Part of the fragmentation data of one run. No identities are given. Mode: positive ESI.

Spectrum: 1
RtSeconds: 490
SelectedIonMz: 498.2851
mz: [88.0409,95.0856,104.1064,106.0518,125.0005,140.0689,155.0094,173.0193,179.1287,184.0740,185.0769,280.2625,313.2745,314.2754,326.2665,327.2792,393.1786,393.2441,437.1986,455.2175,474.9103,478.3348,479.3260,480.2637,481.2658,495.3531,496.3411,498.2825]
intensity: [112,37,122,113,178,43,53,42,24,1000,115,29,741,130,61,55,32,128,50,33,24,28,43,53,38,29,702,278]

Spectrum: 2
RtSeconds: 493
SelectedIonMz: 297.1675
mz: [81.0718,83.0864,85.0979,95.0889,109.1007,112.9908,180.9616,184.0538,184.0750,190.9545,198.9721,199.9371,223.9984,228.9823,240.0984,240.2468,242.0094,253.1943,256.0204,270.9684,274.0168,274.0413,275.1343,277.1552,284.1411,286.1617,286.8730,294.1490]
intensity: [339,420,393,366,455,428,384,402,991,384,527,384,384,286,348,455,303,295,625,295,482,428,581,1000,482,911,366,491]

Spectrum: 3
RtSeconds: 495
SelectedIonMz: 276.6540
mz: [95.0871,96.9323,104.1171,108.0665,125.0003,135.9370,137.1353,151.0750,154.0302,169.9314,173.1372,174.9602,184.0573,184.0741,185.0725,193.1973,198.9813,203.1157,209.1458,216.9812,227.0064,228.9817,241.0049,246.9832,247.0658,253.0875,268.1551,274.0134]
intensity: [615,513,1000,744,564,769,539,667,795,539,539,461,641,820,487,539,718,718,564,897,461,820,820,820,539,718,1000,487]

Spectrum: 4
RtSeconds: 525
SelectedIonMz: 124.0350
mz: [102.9708,115.9682]
intensity: [783,1000]

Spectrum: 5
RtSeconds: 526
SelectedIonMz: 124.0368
mz: [99.9467,100.9479,124.0404]
intensity: [239,239,1000]

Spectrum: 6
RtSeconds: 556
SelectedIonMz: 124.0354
mz: [112.9748,115.1569,115.9618,116.9729]
intensity: [1000,577,769,731]

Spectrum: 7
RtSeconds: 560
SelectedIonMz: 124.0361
mz: [96.0462,100.0333,115.9650]
intensity: [440,640,1000]

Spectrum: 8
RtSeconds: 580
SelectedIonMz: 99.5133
mz: [88.0070,97.0082,99.5143]
intensity: [402,1000,494]

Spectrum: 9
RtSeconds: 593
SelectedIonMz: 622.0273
mz: [99.9868,103.0453,125.0011,137.0620,147.1135,184.0721,186.9664,248.8832,267.9263,272.1087,272.2647,274.1068,290.9273,329.9597,333.2477,351.9030,353.9569,373.9140,413.9805,448.7191,453.8365,469.0991,477.9879,540.0048,544.7050,573.8861,597.8422,622.0267]
intensity: [39,35,37,32,44,104,30,30,30,34,30,35,61,37,38,34,33,35,99,37,40,32,84,56,43,35,34,1000]

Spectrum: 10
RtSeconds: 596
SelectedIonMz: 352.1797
mz: [131.0878,145.0170,161.0071,165.0197,167.0068,174.9915,176.9846,184.0746,185.0126,187.0042,187.0414,189.0052,199.0585,203.0210,205.0212,223.1078,241.0780,242.0879,243.0620,265.2786,309.1531,311.1514,311.1845,327.1646,329.1621,330.1626,350.2299,352.1829]
intensity: [108,232,131,135,128,138,121,286,118,202,118,293,155,172,125,148,135,111,125,118,148,475,128,128,1000,313,280,131]

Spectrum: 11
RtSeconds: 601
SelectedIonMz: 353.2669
mz: [95.0835,125.0029,164.9341,184.0746,243.0954,264.2683,265.2723,271.0686,310.0993,313.2151,331.0363,331.2637,331.2961,343.2814,343.7479,343.8028,345.2964,351.2317,353.2664]
intensity: [18,28,16,130,15,98,50,18,14,20,14,14,22,32,19,22,20,641,1000]

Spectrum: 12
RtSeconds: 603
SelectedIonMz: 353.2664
mz: [113.9383,184.0740,264.2723,265.2786,300.0171,313.2989,331.3057,343.2885,343.7911,351.1522,351.2299,353.2669]
intensity: [14,193,84,39,14,16,32,40,26,15,653,1000]

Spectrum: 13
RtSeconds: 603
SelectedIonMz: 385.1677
mz: [140.9812,142.9802,157.0109,167.0055,168.0364,174.8652,174.9915,178.9997,186.9880,189.0055,197.0467,198.9881,199.0159,202.0244,203.0117,204.0103,205.0149,211.0291,215.0204,217.0308,223.0255,233.0821,237.0427,241.0486,251.0597,259.0320,275.0581,383.2596]
intensity: [362,332,292,416,238,267,342,287,337,1000,332,307,347,272,292,441,693,416,510,257,371,267,391,248,554,272,287,257]

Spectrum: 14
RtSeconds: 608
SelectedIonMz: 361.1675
mz: [131.0025,140.9859,155.0025,157.0169,166.9994,167.0394,169.0116,181.0152,184.9905,185.0087,189.0079,193.0254,199.0263,203.0227,205.0155,207.0157,207.0647,209.0512,209.0865,211.0316,217.0295,223.0279,225.0278,229.0360,235.0930,263.0594,359.1663,361.1687]
intensity: [108,307,356,117,128,128,130,97,107,196,188,86,128,263,214,136,126,88,102,99,79,182,171,169,109,160,212,1000]

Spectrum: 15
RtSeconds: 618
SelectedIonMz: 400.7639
mz: [125.0009,184.0709,233.0735,253.0150,258.0019,264.2661,268.2495,294.1553,296.1366,301.1616,327.2044,331.2168,332.2220,337.2076,357.2262,371.7502,372.2466,378.7469,380.2539,380.7527,381.2452,387.1801,387.7653,389.2155,389.2561,389.7536,390.2583,398.3284]
intensity: [113,577,84,102,147,113,95,154,97,88,86,170,106,344,118,122,97,124,276,235,113,97,109,97,1000,249,262,122]

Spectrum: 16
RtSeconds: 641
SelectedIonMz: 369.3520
mz: [85.0262,97.1048,121.0617,121.0892,133.0994,135.1173,147.1166,148.1224,161.1292,163.1478,175.1495,184.0741,193.1967,203.1856,211.0700,215.1487,215.1850,229.1912,233.2260,243.2195,259.2470,264.2712,287.2841,294.1426,340.1696,356.0569,362.2594,369.3506]
intensity: [58,91,70,58,108,170,343,65,86,58,98,74,67,70,65,62,94,94,70,158,79,62,89,74,60,60,103,1000]

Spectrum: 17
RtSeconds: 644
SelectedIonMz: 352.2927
mz: [75.0302,77.0061,97.1056,98.1055,113.0535,117.0744,124.9981,141.0720,184.0735,203.1497,211.2453,225.9473,256.2715,262.1805,264.2713,265.2760,313.2925,315.2601,322.7646,330.1606,331.3017,340.0806,343.2336,343.2870,343.7883,344.2898,346.1855,350.2247]
intensity: [82,64,90,98,64,74,188,64,1000,93,64,64,77,64,769,215,69,85,85,61,141,66,69,607,101,82,64,64]

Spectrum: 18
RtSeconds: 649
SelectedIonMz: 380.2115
mz: [131.0023,143.0012,153.0276,154.9942,155.0167,167.0387,169.0191,169.0523,174.9899,181.0534,185.0130,189.0077,191.0028,199.0316,201.0186,203.0205,217.0384,225.0477,338.1771,339.1841,340.1904,341.1847,357.1939,358.1975,359.1939,360.1870,361.2076,378.2919]
intensity: [233,301,125,93,148,95,87,95,201,186,267,148,184,153,110,174,123,97,87,888,233,144,1000,121,646,136,97,195]

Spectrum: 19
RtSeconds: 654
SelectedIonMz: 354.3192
mz: [75.0265,86.0973,91.0585,97.9273,131.0926,144.0876,149.1005,184.0745,195.8890,197.9719,208.2086,230.0602,239.2518,256.2638,264.2354,264.2698,265.2720,310.3174,313.2961,319.1884,331.3052,332.3170,333.2985,343.2897,343.7870,343.8110,349.2882,354.3244]
intensity: [68,68,99,75,137,68,92,747,96,96,92,120,130,79,68,1000,366,72,75,72,579,92,86,96,89,106,68,418]

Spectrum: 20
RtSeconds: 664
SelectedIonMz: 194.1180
mz: [111.1169,124.9767,135.0439,166.9794,194.1169]
intensity: [113,85,159,78,1000]

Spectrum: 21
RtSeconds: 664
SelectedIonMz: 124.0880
mz: [102.0210,102.9602,116.9762,124.0893]
intensity: [107,93,107,1000]

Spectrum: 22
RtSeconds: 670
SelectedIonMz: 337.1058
mz: [83.0831,110.0713,121.0650,133.0891,139.0341,179.0891,182.0253,183.2184,189.0148,195.1198,221.9824,245.1020,256.9323,265.2170,273.8362,308.9023,312.8992,319.2287,319.3027,321.3330,335.2276,335.3038,337.1021]
intensity: [99,120,68,116,75,72,89,103,86,75,89,86,89,79,79,89,58,103,82,89,58,51,1000]

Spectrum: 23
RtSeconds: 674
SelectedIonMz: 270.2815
mz: [81.0690,115.9656,136.9666,137.0406,149.9353,157.1448,182.1798,187.9694,224.1154,234.1599,248.2102,250.8623,251.9588,260.9948,270.2774]
intensity: [62,62,43,37,49,45,49,33,51,39,88,55,49,35,1000]

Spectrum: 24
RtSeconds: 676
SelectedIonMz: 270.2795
mz: [84.0803,85.1030,119.0875,123.0797,137.0323,152.1962,187.9867,195.0942,231.1435,249.0465,251.0451,270.2793]
intensity: [61,68,44,51,56,34,68,70,51,61,44,1000]

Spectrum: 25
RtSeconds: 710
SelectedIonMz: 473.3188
mz: [79.0543,80.9480,128.9425,140.9870,147.1198,173.0380,181.0273,249.0687,250.0699,268.2174,271.0374,292.0569,305.1298,306.1363,354.7000,361.1927,362.1959,363.2019,390.0088,417.1799,417.2544,418.2648,426.7612,449.7800,471.1646,471.2339,471.3308,473.3185]
intensity: [36,31,37,34,37,57,28,502,56,29,33,41,745,67,32,1000,192,32,29,29,472,135,48,38,42,30,101,827]

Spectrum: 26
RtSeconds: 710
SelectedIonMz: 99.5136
mz: [88.0036,97.0110,97.5082,99.5137]
intensity: [96,1000,256,952]

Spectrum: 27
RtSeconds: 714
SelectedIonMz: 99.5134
mz: [88.0045,97.0096,98.0089]
intensity: [748,1000,496]

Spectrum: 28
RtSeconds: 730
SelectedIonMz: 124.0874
mz: [101.0875,124.0864]
intensity: [32,1000]

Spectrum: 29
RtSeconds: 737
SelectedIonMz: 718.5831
mz: [87.0464,124.9991,175.1298,184.0742,185.0727,229.1425,256.2686,264.2692,282.2768,300.2920,301.2964,318.2999,439.2099,495.2628,520.5179,538.5253,539.5220,551.3367,556.5309,557.5323,558.5419,575.5069,607.3865,663.4521,664.4597,715.4684,716.5575,718.5765]
intensity: [44,42,24,1000,30,34,28,70,77,71,43,24,50,91,37,191,81,46,612,137,79,26,37,87,32,29,39,227]

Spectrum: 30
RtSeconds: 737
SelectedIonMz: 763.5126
mz: [101.0712,125.0000,184.0737,185.0790,237.2178,621.4872,622.4904,623.5010,759.5788,760.5867,761.5904,763.5134]
intensity: [345,37,1000,58,20,376,196,50,22,303,159,169]

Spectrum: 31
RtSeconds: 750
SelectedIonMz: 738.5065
mz: [87.0453,108.0879,115.0761,119.0844,124.9976,145.1028,175.1316,184.0742,185.0766,186.0734,237.2219,269.2272,280.2713,304.2348,311.2604,312.2589,361.2709,597.4899,598.4916,599.4902,601.5143,681.4622,734.5664,735.4818,735.5731,736.4590,736.5683,738.5052]
intensity: [73,25,24,23,34,23,40,1000,85,39,29,24,45,24,147,26,23,756,416,62,38,42,223,111,363,30,95,610]

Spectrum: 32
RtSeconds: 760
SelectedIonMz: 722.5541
mz: [87.0452,101.0710,125.0002,184.0725,185.0781,203.0542,264.2707,279.2679,327.0642,339.3043,347.9286,557.5337,578.0529,578.5364,579.5392,664.4603,685.4373,686.4281,704.4614,718.5526,718.6708,719.4946,719.5766,720.4791,720.5526,720.5944,720.9979,722.5550]
intensity: [13,6,12,155,6,13,7,6,5,8,5,6,6,7,6,11,46,7,9,5,5,9,26,9,16,29,7,1000]

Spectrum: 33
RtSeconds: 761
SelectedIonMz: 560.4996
mz: [124.0197,158.9588,160.1099,173.0080,184.0756,191.1058,221.0419,228.9853,259.9253,261.1688,275.1971,291.2011,436.7832,493.7292,508.9873,515.3104,543.8822,550.6569,557.5156,558.4190,560.5005]
intensity: [12,10,22,9,14,15,13,19,12,14,12,13,12,9,11,9,11,13,17,23,1000]

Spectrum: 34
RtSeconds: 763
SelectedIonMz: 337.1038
mz: [101.9628,118.8398,184.0717,212.0472,222.1174,226.2079,253.0611,294.0233,307.8179,328.2092,335.1944,335.2241,337.1070]
intensity: [118,69,108,99,84,94,69,89,128,163,167,241,1000]

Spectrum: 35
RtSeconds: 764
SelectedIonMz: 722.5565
mz: [87.0424,99.0819,117.0926,124.9995,157.1242,184.0752,185.0770,203.1306,264.2544,266.2847,267.2849,284.2868,311.2205,337.2803,539.5173,556.5214,557.5273,560.5011,585.5331,607.3937,685.4554,718.5753,719.4844,719.5774,720.5044,720.5839,720.9618,722.5547]
intensity: [61,55,56,112,66,892,178,41,41,61,47,46,47,63,75,92,144,49,71,62,92,88,106,177,50,168,66,1000]

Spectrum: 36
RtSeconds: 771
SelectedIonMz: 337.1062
mz: [149.1384,160.9946,187.0144,199.0249,212.2042,235.1053,239.0518,264.2534,265.2501,272.7709,277.2853,290.1393,296.3341,305.1274,311.8758,319.1796,319.2883,322.7197,335.2219,337.1062]
intensity: [109,77,85,60,130,123,60,130,130,53,67,92,53,63,81,42,77,88,88,1000]

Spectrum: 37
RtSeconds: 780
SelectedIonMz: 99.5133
mz: [88.0012,92.9482,97.0106]
intensity: [179,198,1000]

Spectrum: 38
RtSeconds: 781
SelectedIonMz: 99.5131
mz: [88.0069,92.9446,97.0107,98.0099]
intensity: [173,89,1000,200]

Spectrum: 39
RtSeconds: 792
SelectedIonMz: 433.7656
mz: [86.0976,117.0718,140.9895,143.0012,163.0178,165.0352,169.0126,174.9896,178.9809,181.0156,184.0748,184.9977,189.0109,191.0037,199.0284,203.0197,205.0283,223.0247,223.0582,228.9374,341.7157,349.1766,358.1475,358.6936,361.1680,363.1604,404.7500,433.7650]
intensity: [374,162,205,255,579,209,201,166,223,198,971,176,223,194,212,216,173,216,173,266,166,173,183,169,1000,187,263,270]

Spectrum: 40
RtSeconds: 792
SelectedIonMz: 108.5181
mz: [89.9113,91.0097,98.0141,99.9709,106.0145,107.0107]
intensity: [126,245,1000,93,563,179]

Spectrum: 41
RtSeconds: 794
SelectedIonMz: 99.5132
mz: [80.8721,87.9813,88.0049,89.0036,92.9462,96.9185,97.0102,98.0076]
intensity: [28,33,354,29,41,36,1000,234]

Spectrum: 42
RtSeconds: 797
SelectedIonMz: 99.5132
mz: [79.0009,79.9964,83.9460,88.0044,88.9232,88.9991,89.0866,89.9533,92.9506,93.0022,96.0126,97.0097,98.0075]
intensity: [37,80,21,212,25,29,20,21,32,31,28,1000,126]

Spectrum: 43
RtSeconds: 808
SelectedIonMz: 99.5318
mz: [77.9340,79.0187,87.0040,88.0044,88.0240,89.0056,90.9477,96.0105,96.1176,97.0114,97.0306,98.0084]
intensity: [196,448,797,224,958,238,266,1000,77,671,531,266]

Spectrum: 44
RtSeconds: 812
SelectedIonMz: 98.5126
mz: [83.0010,86.0072,87.0044,90.9489,95.0122,96.0118,97.0092]
intensity: [39,78,1000,64,78,413,285]

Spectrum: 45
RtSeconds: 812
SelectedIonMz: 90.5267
mz: [79.0181,87.0050,88.0049,88.0228]
intensity: [71,1000,181,263]

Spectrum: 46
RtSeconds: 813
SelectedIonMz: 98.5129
mz: [78.0024,79.0172,87.0051,88.0241,90.0099,90.9480,95.0124,96.0105,97.0052]
intensity: [156,152,967,170,74,115,115,1000,148]

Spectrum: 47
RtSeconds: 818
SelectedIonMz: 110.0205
mz: [77.9988,86.0069,87.0047,88.0079,95.0126,96.0100,97.0086,98.0137,99.0130,99.9475,104.0165,105.0150,106.0133,107.0215,108.0190,110.0210]
intensity: [76,30,1000,24,42,698,33,162,328,38,34,42,34,22,39,71]

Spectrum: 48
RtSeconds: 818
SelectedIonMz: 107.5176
mz: [84.0118,86.0062,87.0041,88.9469,93.0172,93.1255,95.0115,98.0141,104.0207,104.0372,104.8714]
intensity: [228,811,252,205,228,142,1000,315,244,197,220]

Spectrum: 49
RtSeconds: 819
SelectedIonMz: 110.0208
mz: [78.0010,86.0071,87.0049,88.0245,95.0115,96.0100,97.0118,98.0147,99.0142,99.9488,100.0154,105.0156,107.0202,110.0203]
intensity: [50,57,1000,36,52,893,55,123,399,22,33,83,31,89]

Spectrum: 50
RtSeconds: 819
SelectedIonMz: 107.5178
mz: [86.0071,92.9575,93.0210,95.0107,97.0103,104.0216]
intensity: [750,194,1000,231,139,361]

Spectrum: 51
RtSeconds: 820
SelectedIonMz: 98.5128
mz: [77.9991,87.0047,90.9482,95.0087,96.0098,97.0079]
intensity: [51,832,57,27,1000,45]

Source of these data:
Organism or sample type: Mus musculus
Instrument: Bruker impact HD (Q-TOF)
Material: placenta
Time: embryonic day 17.5
Project: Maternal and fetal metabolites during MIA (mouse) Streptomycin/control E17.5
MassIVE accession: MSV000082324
